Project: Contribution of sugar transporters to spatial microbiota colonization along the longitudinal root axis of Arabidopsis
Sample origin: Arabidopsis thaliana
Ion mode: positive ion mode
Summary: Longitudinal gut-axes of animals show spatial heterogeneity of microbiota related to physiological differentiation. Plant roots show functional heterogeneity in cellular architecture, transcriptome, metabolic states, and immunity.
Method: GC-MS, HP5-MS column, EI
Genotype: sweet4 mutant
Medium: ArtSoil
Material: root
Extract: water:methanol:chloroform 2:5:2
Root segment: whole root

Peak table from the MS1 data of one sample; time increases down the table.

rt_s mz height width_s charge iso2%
774 216.0 1.3e3 2 - -
774 128.0 5.6e3 2 - -
774 109.0 2.1e3 2 - -
774 183.0 1.6e3 2 - -
774 171.0 1.6e3 6 - -
774 211.0 1.4e3 2 - -
774 165.0 2.0e3 3 - -
775 292.2 1.1e4 2 1 7
775 222.0 1.6e3 3 - -
775 129.0 1.1e4 2 - -
775 221.1 5.4e3 3 - -
775 288.1 3.4e3 1 1 12
775 261.1 2.2e3 2 1 -
775 203.0 1.5e3 2 - -
775 306.1 3.9e3 2 - -
775 307.1 1.8e3 2 - -
775 275.1 4.8e3 2 1 -
775 145.0 3.3e3 2 - -
777 82.1 2.1e3 2 - -
777 348.1 1.7e3 2 - -
777 179.1 2.5e3 2 - -
777 157.0 1.9e3 3 - -
777 125.1 1.5e3 3 - -
777 163.0 1.4e3 3 - -
777 234.0 1.3e3 2 - -
778 231.1 4.1e3 2 - -
778 83.1 3.3e3 3 - -
778 66.9 2.6e3 2 - -
778 190.0 2.3e3 2 - -
778 232.0 2.2e3 3 - -
778 109.0 2.0e3 3 - -
778 245.0 2.0e3 3 - -
778 151.0 1.8e3 3 - -
778 233.1 1.7e3 3 - -
778 125.0 1.7e3 2 - -
778 138.1 1.7e3 2 - -
778 144.0 1.3e3 2 - -
778 84.1 1.1e4 2 - -
778 189.1 8.7e3 2 - -
778 156.1 7.0e3 2 - -
778 321.1 6.6e3 2 1 18
778 99.1 4.9e3 2 - -
778 102.0 3.5e3 3 - -
778 123.1 3.4e3 2 - -
778 137.1 3.1e3 2 - -
778 98.0 3.0e3 2 - -
778 230.1 2.6e3 2 - -
778 96.0 2.5e3 4 - -
778 81.0 2.1e3 3 - -
778 362.2 2.0e3 2 - -
778 111.0 2.0e3 3 - -
778 293.1 1.9e3 3 - -
778 95.0 1.9e3 3 - -
778 258.0 1.6e3 2 - -
778 394.1 1.6e3 2 1 20
778 466.2 1.3e3 2 1 -
778 161.0 4.2e3 2 - -
778 305.1 2.7e3 2 - -
778 180.1 2.2e3 2 - -
778 274.1 2.0e3 2 - -
778 279.1 1.6e3 2 - -
778 162.0 1.4e3 2 - -
779 345.1 4.3e3 2 1 21
779 255.0 3.9e3 1 - -
779 256.0 1.5e3 2 - -
779 259.0 1.4e3 4 - -
779 257.0 1.3e3 4 - -
779 360.2 1.3e3 1 1 -
781 307.1 2.3e3 3 - -
781 319.1 1.9e3 3 - -
781 82.0 1.3e3 2 - -
781 86.0 8.2e3 2 - -
781 98.0 5.8e3 2 - -
781 84.1 5.7e3 2 - -
781 267.1 5.1e3 1 1 16
781 70.0 4.7e3 4 - -
781 139.0 3.9e3 2 - -
781 83.0 2.7e3 2 - -
781 252.0 2.6e3 1 1 14
781 112.1 2.6e3 2 - -
781 272.0 1.5e3 3 - -
781 224.0 3.7e3 2 1 17
781 236.0 3.0e3 2 1 16
781 85.0 2.8e3 2 - -
781 164.9 1.5e3 2 - -
782 81.0 2.6e3 2 - -
782 103.0 1.1e4 2 - -
782 143.0 5.4e3 2 - -
782 161.0 4.0e3 2 - -
782 155.0 3.3e3 2 - -
782 142.0 2.9e3 2 - -
782 190.0 2.8e3 2 - -
782 171.0 2.6e3 2 - -
782 177.0 1.7e3 2 - -
782 145.0 1.6e3 2 - -
782 203.0 1.5e3 2 - -
782 169.0 1.4e3 1 - -
782 189.0 1.2e4 1 - -
782 243.1 5.7e3 2 - -
782 317.1 2.3e3 2 1 -
